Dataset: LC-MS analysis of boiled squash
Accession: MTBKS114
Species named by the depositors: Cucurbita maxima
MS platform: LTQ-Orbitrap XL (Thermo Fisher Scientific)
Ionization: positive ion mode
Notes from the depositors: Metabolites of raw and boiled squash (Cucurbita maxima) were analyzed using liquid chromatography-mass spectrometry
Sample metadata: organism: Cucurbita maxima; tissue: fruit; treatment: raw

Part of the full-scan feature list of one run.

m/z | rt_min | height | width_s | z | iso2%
110.004 | 4.72 | 1.7e5 | 13 | - | -
151.027 | 4.72 | 1.1e5 | 15 | - | -
110.001 | 4.72 | 7.3e4 | 15 | - | -
269.011 | 4.74 | 1.8e5 | 15 | - | -
151.042 | 4.74 | 1.0e5 | 17 | - | -
265.023 | 4.74 | 9.6e4 | 13 | - | -
151.046 | 4.74 | 9.1e4 | 13 | - | -
252.984 | 4.74 | 9.1e4 | 15 | - | -
151.022 | 4.74 | 8.7e4 | 12 | - | -
151.045 | 4.74 | 8.0e4 | 17 | - | -
475.428 | 4.74 | 7.4e4 | 12 | - | -
431.937 | 4.74 | 7.3e4 | 12 | 2 | -
131.521 | 4.74 | 7.1e4 | 13 | - | -
431.436 | 4.74 | 6.6e4 | 12 | - | -
218.984 | 4.77 | 4.2e5 | 13 | 1 | 28
202.970 | 4.77 | 3.7e5 | 12 | 1 | -
130.522 | 4.77 | 2.4e5 | 15 | - | -
470.910 | 4.77 | 1.3e5 | 13 | - | -
669.878 | 4.77 | 1.1e5 | 10 | 1 | -
296.943 | 4.77 | 1.0e5 | 15 | - | -
532.419 | 4.77 | 9.6e4 | 12 | - | -
192.062 | 4.77 | 9.5e4 | 15 | - | -
500.903 | 4.77 | 9.0e4 | 12 | - | -
518.421 | 4.77 | 8.3e4 | 12 | - | -
417.439 | 4.77 | 7.9e4 | 12 | - | -
461.930 | 4.77 | 7.4e4 | 7 | - | -
446.935 | 4.77 | 7.2e4 | 10 | - | -
240.953 | 4.77 | 7.2e4 | 13 | - | -
225.981 | 4.77 | 6.8e4 | 18 | - | -
611.889 | 4.77 | 6.6e4 | 10 | - | -
132.998 | 4.79 | 5.2e5 | 13 | 1 | 10
496.909 | 4.79 | 4.9e5 | 13 | 1 | 59
114.988 | 4.79 | 4.8e5 | 13 | 1 | 12
383.929 | 4.79 | 4.1e5 | 12 | - | -
384.926 | 4.79 | 4.0e5 | 13 | 1 | 22
270.945 | 4.79 | 4.0e5 | 15 | 1 | 13
201.974 | 4.79 | 3.9e5 | 12 | - | -
157.015 | 4.79 | 3.6e5 | 15 | - | -
410.923 | 4.79 | 3.3e5 | 13 | 1 | 53
398.906 | 4.79 | 2.6e5 | 13 | 1 | 50
184.960 | 4.79 | 2.5e5 | 13 | - | -
227.984 | 4.79 | 2.3e5 | 15 | - | -
395.960 | 4.79 | 2.3e5 | 13 | 1 | 58
105.003 | 4.79 | 2.1e5 | 13 | - | -
119.014 | 4.79 | 1.9e5 | 15 | - | -
582.894 | 4.79 | 1.9e5 | 12 | 1 | 72
187.081 | 4.79 | 1.7e5 | 18 | - | -
103.050 | 4.79 | 1.5e5 | 10 | - | -
402.936 | 4.79 | 1.5e5 | 12 | - | -
174.025 | 4.79 | 1.3e5 | 12 | - | -
426.901 | 4.79 | 1.3e5 | 12 | - | -
532.918 | 4.79 | 1.2e5 | 12 | 2 | -
130.965 | 4.79 | 1.2e5 | 14 | - | -
519.420 | 4.79 | 1.1e5 | 4 | 2 | -
539.909 | 4.79 | 1.1e5 | 10 | 2 | -
417.940 | 4.79 | 1.0e5 | 12 | - | -
524.903 | 4.79 | 9.6e4 | 9 | - | -
418.437 | 4.79 | 9.2e4 | 15 | 2 | -
475.928 | 4.79 | 9.0e4 | 7 | 2 | -
547.416 | 4.79 | 8.8e4 | 7 | 2 | -
182.957 | 4.79 | 8.4e4 | 13 | - | -
355.980 | 4.79 | 8.4e4 | 13 | - | -
253.983 | 4.79 | 8.0e4 | 15 | - | -
546.916 | 4.79 | 7.8e4 | 13 | - | -
554.898 | 4.79 | 7.8e4 | 12 | - | -
471.912 | 4.79 | 7.4e4 | 15 | - | -
474.930 | 4.79 | 7.1e4 | 12 | - | -
539.932 | 4.79 | 6.7e4 | 15 | - | -
143.997 | 4.81 | 5.7e5 | 17 | - | -
337.969 | 4.81 | 4.9e5 | 15 | 1 | 38
170.066 | 4.81 | 4.9e5 | 15 | 1 | 13
280.993 | 4.81 | 4.7e5 | 10 | - | -
197.041 | 4.81 | 4.6e5 | 15 | 1 | 16
257.977 | 4.81 | 4.5e5 | 13 | 1 | 12
353.947 | 4.81 | 4.4e5 | 12 | 1 | 27
146.030 | 4.81 | 4.0e5 | 15 | - | -
269.949 | 4.81 | 3.9e5 | 15 | - | -
216.950 | 4.81 | 2.9e5 | 12 | - | -
468.914 | 4.81 | 2.8e5 | 12 | - | -
187.056 | 4.81 | 2.7e5 | 17 | - | -
400.939 | 4.81 | 2.7e5 | 12 | - | -
306.956 | 4.81 | 2.4e5 | 7 | - | -
439.932 | 4.81 | 2.2e5 | 12 | 1 | 36
183.963 | 4.81 | 2.1e5 | 13 | - | -
165.051 | 4.81 | 2.1e5 | 15 | - | -
286.958 | 4.81 | 2.1e5 | 15 | 1 | 36
185.023 | 4.81 | 2.0e5 | 17 | - | -
192.976 | 4.81 | 2.0e5 | 9 | - | -
512.886 | 4.81 | 1.9e5 | 9 | 1 | 32
312.920 | 4.81 | 1.7e5 | 10 | - | -
260.010 | 4.81 | 1.6e5 | 15 | - | -
499.907 | 4.81 | 1.6e5 | 12 | - | -
124.024 | 4.81 | 1.5e5 | 10 | - | -
469.914 | 4.81 | 1.4e5 | 12 | - | -
284.046 | 4.81 | 1.4e5 | 15 | - | -
401.939 | 4.81 | 1.4e5 | 12 | - | -
194.975 | 4.81 | 1.3e5 | 9 | - | -
441.965 | 4.81 | 1.2e5 | 12 | - | -
182.954 | 4.81 | 1.1e5 | 9 | - | -
129.979 | 4.81 | 1.1e5 | 12 | - | -
188.023 | 4.81 | 1.1e5 | 18 | - | -
170.030 | 4.81 | 1.1e5 | 12 | - | -
308.955 | 4.81 | 9.6e4 | 9 | - | -
518.921 | 4.81 | 9.5e4 | 10 | - | -
447.433 | 4.81 | 9.5e4 | 9 | 2 | -
269.994 | 4.81 | 9.0e4 | 15 | - | -
540.907 | 4.81 | 8.9e4 | 10 | 2 | -
448.932 | 4.81 | 8.9e4 | 6 | - | -
531.920 | 4.81 | 8.9e4 | 12 | - | -
255.944 | 4.81 | 8.6e4 | 12 | - | -
140.526 | 4.81 | 8.6e4 | 18 | - | -
198.957 | 4.81 | 8.5e4 | 15 | - | -
556.896 | 4.81 | 8.4e4 | 12 | 1 | -
224.986 | 4.81 | 8.2e4 | 13 | - | -
281.944 | 4.81 | 8.1e4 | 9 | - | -
367.963 | 4.81 | 7.8e4 | 9 | 2 | -
668.878 | 4.81 | 7.4e4 | 9 | - | -
451.950 | 4.81 | 7.1e4 | 12 | - | -
235.175 | 4.81 | 7.0e4 | 24 | - | -
117.998 | 4.81 | 7.0e4 | 17 | - | -
102.536 | 4.81 | 7.0e4 | 17 | - | -
284.925 | 4.81 | 6.9e4 | 13 | - | -
484.416 | 4.81 | 6.7e4 | 12 | - | -
253.484 | 4.81 | 6.6e4 | 12 | - | -
142.035 | 4.81 | 6.5e4 | 15 | - | -
149.953 | 4.84 | 4.9e5 | 9 | - | -
190.979 | 4.84 | 3.8e5 | 9 | - | -
149.597 | 4.84 | 3.4e5 | 8 | - | -
304.959 | 4.84 | 3.0e5 | 7 | - | -
251.160 | 4.84 | 3.0e5 | 7 | - | -
267.929 | 4.84 | 2.2e5 | 9 | - | -
153.948 | 4.84 | 2.1e5 | 9 | - | -
298.187 | 4.84 | 1.4e5 | 6 | - | -
127.003 | 4.84 | 1.1e5 | 11 | - | -
122.532 | 4.84 | 9.5e4 | 12 | - | -
184.952 | 4.84 | 7.2e4 | 7 | - | -
255.939 | 4.86 | 1.2e5 | 11 | - | -
130.522 | 4.89 | 1.1e5 | 7 | - | -
570.928 | 4.89 | 8.4e4 | 25 | - | -
234.181 | 4.92 | 4.6e5 | 20 | - | -
117.594 | 4.92 | 1.7e5 | 11 | - | -
141.959 | 4.95 | 2.0e5 | 25 | - | -
553.261 | 4.95 | 1.1e5 | 22 | 3 | -
411.454 | 4.97 | 3.7e5 | 15 | 2 | -
182.985 | 4.97 | 1.6e5 | 25 | - | -
411.203 | 5.00 | 3.6e5 | 13 | 2 | -
1146.754 | 5.00 | 9.0e4 | 15 | 1 | 29
235.175 | 5.00 | 7.5e4 | 26 | - | -
436.342 | 5.00 | 7.1e4 | 15 | 1 | -
1118.723 | 5.00 | 6.7e4 | 18 | 1 | 24
171.149 | 5.03 | 6.1e5 | 20 | 1 | -
147.112 | 5.03 | 3.6e5 | 7 | - | -
158.003 | 5.06 | 2.2e5 | 22 | - | -
130.086 | 5.06 | 2.0e5 | 5 | - | -
391.284 | 5.06 | 1.5e5 | 22 | 1 | -
132.004 | 5.06 | 9.2e4 | 22 | - | -
174.128 | 5.06 | 7.5e4 | 25 | - | -
131.081 | 5.09 | 1.7e5 | 7 | - | -
163.108 | 5.09 | 1.2e5 | 12 | - | -
163.133 | 5.09 | 1.2e5 | 22 | 1 | -
202.126 | 5.09 | 1.1e5 | 22 | 1 | -
158.961 | 5.09 | 9.5e4 | 22 | - | -
551.351 | 5.09 | 7.8e4 | 17 | 2 | -
220.129 | 5.09 | 7.5e4 | 12 | - | -
249.206 | 5.09 | 7.2e4 | 22 | - | -
137.132 | 5.09 | 7.0e4 | 26 | - | -
540.612 | 5.12 | 3.6e5 | 15 | 3 | -
133.097 | 5.14 | 4.9e5 | 10 | 1 | -
129.102 | 5.14 | 1.9e5 | 8 | - | -
215.088 | 5.14 | 1.2e5 | 10 | 1 | 12
119.082 | 5.17 | 3.4e5 | 10 | - | -
309.166 | 5.17 | 3.1e5 | 8 | 1 | -
147.115 | 5.17 | 2.3e5 | 12 | 1 | 33
1101.696 | 5.17 | 1.7e5 | 20 | 1 | 20
293.218 | 5.17 | 1.3e5 | 10 | 1 | -
161.128 | 5.17 | 1.2e5 | 20 | - | -
213.207 | 5.17 | 9.3e4 | 10 | - | -
146.081 | 5.17 | 8.7e4 | 8 | 1 | -
101.071 | 5.17 | 8.5e4 | 8 | - | -
235.187 | 5.17 | 6.6e4 | 13 | 1 | -
342.139 | 5.20 | 4.2e5 | 7 | 1 | -
156.077 | 5.20 | 2.8e5 | 5 | - | -
131.084 | 5.20 | 2.3e5 | 8 | - | -
147.116 | 5.20 | 2.2e5 | 10 | 1 | 35
131.083 | 5.20 | 1.8e5 | 7 | - | -
132.079 | 5.20 | 9.7e4 | 8 | - | -
147.107 | 5.20 | 9.0e4 | 12 | - | -
235.186 | 5.20 | 8.9e4 | 57 | 1 | -
199.056 | 5.20 | 8.1e4 | 7 | - | -
147.119 | 5.20 | 6.6e4 | 10 | - | -
829.393 | 5.22 | 2.4e5 | 8 | 2 | -
164.074 | 5.22 | 8.6e4 | 10 | - | -
235.176 | 5.22 | 6.5e4 | 8 | - | -
223.025 | 5.25 | 6.3e5 | 6 | - | -
185.069 | 5.25 | 4.0e5 | 8 | - | -
390.947 | 5.25 | 3.1e5 | 5 | - | -
306.986 | 5.25 | 2.6e5 | 8 | - | -
169.037 | 5.25 | 2.6e5 | 8 | - | -
848.371 | 5.25 | 1.0e5 | 8 | 2 | -
544.729 | 5.28 | 6.0e5 | 5 | - | -
626.693 | 5.28 | 5.3e5 | 5 | - | -
1139.652 | 5.28 | 5.1e5 | 23 | 1 | 26
710.654 | 5.28 | 3.6e5 | 5 | - | -
374.916 | 5.28 | 3.4e5 | 6 | - | -
628.691 | 5.28 | 2.7e5 | 5 | - | -
542.839 | 5.28 | 2.6e5 | 9 | - | -
712.652 | 5.28 | 2.4e5 | 5 | - | -
458.877 | 5.28 | 2.1e5 | 6 | - | -
647.236 | 5.28 | 2.1e5 | 8 | 1 | -
315.950 | 5.28 | 1.5e5 | 5 | - | -
292.953 | 5.28 | 1.3e5 | 8 | - | -
208.991 | 5.28 | 1.3e5 | 6 | - | -
464.834 | 5.30 | 1.4e5 | 9 | - | -
201.089 | 5.30 | 1.3e5 | 29 | - | -
548.795 | 5.30 | 1.2e5 | 11 | - | -
632.756 | 5.30 | 1.0e5 | 5 | - | -
245.115 | 5.30 | 8.7e4 | 29 | - | -
396.904 | 5.30 | 7.9e4 | 6 | - | -
480.865 | 5.30 | 7.7e4 | 8 | - | -
429.240 | 5.33 | 1.3e5 | 26 | - | -
380.872 | 5.33 | 1.2e5 | 9 | - | -
405.867 | 5.33 | 8.0e4 | 8 | - | -
489.829 | 5.33 | 6.6e4 | 8 | - | -
812.485 | 5.36 | 5.2e5 | 6 | - | -
814.483 | 5.36 | 4.3e5 | 6 | - | -
890.490 | 5.36 | 4.1e5 | 9 | 1 | 91
597.624 | 5.36 | 4.0e5 | 6 | - | -
896.447 | 5.36 | 3.7e5 | 6 | - | -
898.444 | 5.36 | 3.7e5 | 6 | - | -
594.646 | 5.36 | 3.5e5 | 6 | 1 | 22
982.406 | 5.36 | 3.4e5 | 6 | - | -
636.626 | 5.36 | 3.2e5 | 6 | 1 | 22
551.666 | 5.36 | 3.2e5 | 6 | - | -
681.585 | 5.36 | 2.9e5 | 6 | 1 | -
176.885 | 5.36 | 2.9e5 | 8 | - | -
635.627 | 5.36 | 2.8e5 | 6 | - | -
552.665 | 5.36 | 2.8e5 | 6 | 1 | -
593.647 | 5.36 | 2.7e5 | 6 | - | -
600.602 | 5.36 | 2.7e5 | 6 | - | -
678.607 | 5.36 | 2.6e5 | 6 | 1 | -
383.743 | 5.36 | 2.5e5 | 6 | - | -
765.547 | 5.36 | 2.5e5 | 6 | 1 | -
980.408 | 5.36 | 2.4e5 | 6 | - | -
467.705 | 5.36 | 2.3e5 | 6 | - | -
510.684 | 5.36 | 2.1e5 | 6 | - | -
677.608 | 5.36 | 2.0e5 | 6 | - | -
852.486 | 5.36 | 2.0e5 | 6 | - | -
558.640 | 5.36 | 2.0e5 | 6 | - | -
310.810 | 5.36 | 2.0e5 | 6 | - | -
726.562 | 5.36 | 1.9e5 | 6 | - | -
509.685 | 5.36 | 1.7e5 | 6 | - | -
384.761 | 5.36 | 1.6e5 | 9 | - | -
1066.367 | 5.36 | 1.6e5 | 6 | - | -
209.105 | 5.36 | 1.5e5 | 21 | - | -
642.601 | 5.36 | 1.5e5 | 6 | - | -
764.548 | 5.36 | 1.5e5 | 6 | - | -
468.722 | 5.36 | 1.4e5 | 9 | - | -
719.589 | 5.36 | 1.4e5 | 6 | - | -
721.587 | 5.36 | 1.3e5 | 6 | 1 | -
216.838 | 5.36 | 1.2e5 | 8 | - | -
933.470 | 5.36 | 1.2e5 | 6 | 1 | -
300.800 | 5.36 | 1.1e5 | 8 | - | -
761.570 | 5.36 | 1.0e5 | 8 | - | -
240.082 | 5.36 | 1.0e5 | 26 | - | -
850.507 | 5.36 | 7.9e4 | 6 | - | -
974.452 | 5.38 | 2.3e5 | 8 | 1 | 106
552.684 | 5.38 | 1.8e5 | 11 | - | -
762.569 | 5.38 | 1.7e5 | 8 | - | -
591.667 | 5.38 | 1.7e5 | 8 | - | -
804.550 | 5.38 | 1.6e5 | 6 | - | -
810.523 | 5.38 | 1.5e5 | 8 | - | -
287.162 | 5.38 | 1.2e5 | 29 | - | -
445.872 | 5.38 | 6.7e4 | 6 | - | -
884.534 | 5.41 | 6.1e5 | 6 | 1 | 110
970.493 | 5.41 | 4.9e5 | 6 | - | -
968.495 | 5.41 | 4.7e5 | 8 | - | -
1054.455 | 5.41 | 4.0e5 | 5 | - | -
1138.416 | 5.41 | 3.1e5 | 6 | - | -
675.629 | 5.41 | 2.6e5 | 5 | 1 | -
759.590 | 5.41 | 2.4e5 | 6 | 1 | -
720.606 | 5.41 | 2.1e5 | 11 | - | -
674.630 | 5.41 | 2.0e5 | 5 | - | -
804.567 | 5.41 | 1.8e5 | 9 | - | -
843.552 | 5.41 | 1.8e5 | 6 | - | -
888.528 | 5.41 | 1.7e5 | 11 | - | -
636.645 | 5.41 | 1.7e5 | 11 | - | -
844.551 | 5.41 | 1.6e5 | 6 | - | -
972.490 | 5.41 | 1.6e5 | 9 | - | -
758.591 | 5.41 | 1.6e5 | 6 | - | -
1052.457 | 5.43 | 3.1e5 | 6 | - | -
714.632 | 5.43 | 3.1e5 | 6 | - | -
883.554 | 5.43 | 2.4e5 | 5 | - | -
924.538 | 5.43 | 2.2e5 | 9 | 1 | -
841.573 | 5.43 | 2.1e5 | 5 | - | -
630.672 | 5.43 | 1.9e5 | 11 | - | -
1008.498 | 5.43 | 1.8e5 | 8 | 1 | -
967.517 | 5.43 | 1.6e5 | 8 | - | -
629.671 | 5.43 | 1.5e5 | 11 | - | -
1051.478 | 5.43 | 1.5e5 | 8 | - | -
671.653 | 5.43 | 1.2e5 | 12 | - | -
1092.459 | 5.43 | 1.2e5 | 8 | - | -
1094.457 | 5.43 | 8.6e4 | 8 | - | -
1176.420 | 5.43 | 8.4e4 | 8 | 1 | -
234.037 | 5.43 | 7.9e4 | 20 | - | -
920.558 | 5.46 | 2.8e5 | 6 | - | -
797.614 | 5.46 | 2.6e5 | 8 | - | -
1004.519 | 5.46 | 1.9e5 | 8 | - | -
796.116 | 5.46 | 1.7e5 | 6 | 1 | -
439.916 | 5.46 | 1.2e5 | 9 | - | -
526.757 | 5.46 | 1.1e5 | 8 | - | -
964.040 | 5.46 | 1.1e5 | 6 | - | -
358.835 | 5.46 | 1.0e5 | 8 | - | -
190.912 | 5.46 | 1.0e5 | 17 | - | -
1006.020 | 5.46 | 9.8e4 | 6 | 1 | -
795.117 | 5.46 | 8.7e4 | 6 | - | -
442.796 | 5.46 | 8.6e4 | 8 | - | -
775.762 | 5.46 | 7.9e4 | 6 | - | -
755.135 | 5.46 | 7.8e4 | 6 | - | -
837.596 | 5.48 | 6.3e5 | 8 | 1 | 32
753.634 | 5.48 | 6.0e5 | 8 | 1 | -
626.789 | 5.48 | 5.6e5 | 4 | - | -
710.750 | 5.48 | 5.1e5 | 6 | - | -
1132.460 | 5.48 | 5.0e5 | 8 | 1 | 41
921.557 | 5.48 | 4.7e5 | 8 | 1 | 40
374.904 | 5.48 | 4.6e5 | 7 | - | -
752.635 | 5.48 | 4.6e5 | 8 | - | -
882.573 | 5.48 | 4.4e5 | 6 | - | -
462.766 | 5.48 | 4.4e5 | 9 | - | -
714.650 | 5.48 | 4.2e5 | 9 | - | -
794.711 | 5.48 | 4.1e5 | 7 | - | -
836.596 | 5.48 | 3.9e5 | 8 | - | -
798.611 | 5.48 | 3.9e5 | 9 | - | -
630.689 | 5.48 | 3.7e5 | 9 | - | -
1005.519 | 5.48 | 3.6e5 | 8 | 1 | -
878.673 | 5.48 | 3.3e5 | 6 | - | -
1050.497 | 5.48 | 3.1e5 | 8 | - | -
881.575 | 5.48 | 2.9e5 | 6 | - | -
420.910 | 5.48 | 2.8e5 | 6 | - | -
1216.422 | 5.48 | 2.7e5 | 8 | - | -
1089.480 | 5.48 | 2.6e5 | 6 | 1 | -
880.671 | 5.48 | 2.6e5 | 4 | - | -
795.663 | 5.48 | 2.5e5 | 6 | - | -
122.928 | 5.48 | 2.5e5 | 9 | - | -
669.672 | 5.48 | 2.5e5 | 8 | 1 | -
837.644 | 5.48 | 2.1e5 | 6 | 1 | -
879.625 | 5.48 | 2.0e5 | 6 | 1 | -
378.805 | 5.48 | 1.9e5 | 9 | - | -
544.825 | 5.48 | 1.9e5 | 7 | - | -
963.586 | 5.48 | 1.9e5 | 6 | - | -
668.673 | 5.48 | 1.9e5 | 8 | - | -
1049.499 | 5.48 | 1.9e5 | 6 | - | -
753.682 | 5.48 | 1.8e5 | 6 | - | -
418.018 | 5.48 | 1.8e5 | 9 | - | -
1214.423 | 5.48 | 1.7e5 | 6 | 1 | -
380.062 | 5.48 | 1.7e5 | 9 | - | -
921.605 | 5.48 | 1.7e5 | 6 | - | -
460.864 | 5.48 | 1.6e5 | 6 | - | -
752.683 | 5.48 | 1.4e5 | 6 | - | -
1173.441 | 5.48 | 1.4e5 | 6 | 1 | 67
355.955 | 5.48 | 1.4e5 | 9 | - | -
1047.548 | 5.48 | 1.4e5 | 6 | - | -
274.873 | 5.48 | 1.4e5 | 11 | - | -
707.858 | 5.48 | 1.3e5 | 7 | - | -
338.947 | 5.48 | 1.2e5 | 10 | - | -
880.078 | 5.48 | 1.2e5 | 6 | - | -
1088.481 | 5.48 | 1.2e5 | 8 | - | -
712.155 | 5.48 | 1.1e5 | 6 | - | -
920.606 | 5.48 | 1.1e5 | 6 | - | -
1218.424 | 5.48 | 1.1e5 | 6 | - | -
837.098 | 5.48 | 1.0e5 | 6 | - | -
607.839 | 5.48 | 1.0e5 | 9 | - | -
754.136 | 5.48 | 9.9e4 | 6 | - | -
1258.403 | 5.48 | 9.8e4 | 6 | - | -
539.935 | 5.48 | 8.6e4 | 6 | - | -
1298.385 | 5.48 | 7.8e4 | 6 | - | -
376.903 | 5.48 | 7.3e4 | 6 | - | -
122.930 | 5.48 | 7.3e4 | 11 | - | -
879.079 | 5.48 | 7.3e4 | 6 | - | -
122.918 | 5.48 | 6.5e4 | 17 | - | -
294.843 | 5.51 | 5.5e5 | 11 | - | -
1130.461 | 5.51 | 3.7e5 | 8 | 1 | -
210.882 | 5.51 | 2.2e5 | 12 | - | -
342.106 | 5.51 | 1.8e5 | 13 | - | -
126.921 | 5.51 | 1.7e5 | 12 | - | -
838.097 | 5.51 | 1.5e5 | 6 | - | -
271.993 | 5.51 | 1.5e5 | 15 | - | -
691.801 | 5.51 | 1.3e5 | 8 | - | -
669.902 | 5.51 | 1.3e5 | 7 | - | -
501.979 | 5.51 | 1.3e5 | 7 | - | -
653.793 | 5.51 | 1.1e5 | 9 | - | -
168.930 | 5.51 | 8.3e4 | 9 | - | -
791.820 | 5.51 | 7.7e4 | 6 | - | -
718.618 | 5.53 | 5.5e5 | 4 | - | -
231.988 | 5.53 | 5.1e5 | 7 | - | -
315.950 | 5.53 | 3.5e5 | 9 | - | -
651.795 | 5.53 | 2.7e5 | 9 | - | -
483.872 | 5.53 | 2.2e5 | 7 | - | -
399.911 | 5.53 | 2.0e5 | 9 | - | -
567.834 | 5.53 | 1.8e5 | 9 | - | -
735.757 | 5.53 | 1.4e5 | 7 | - | -
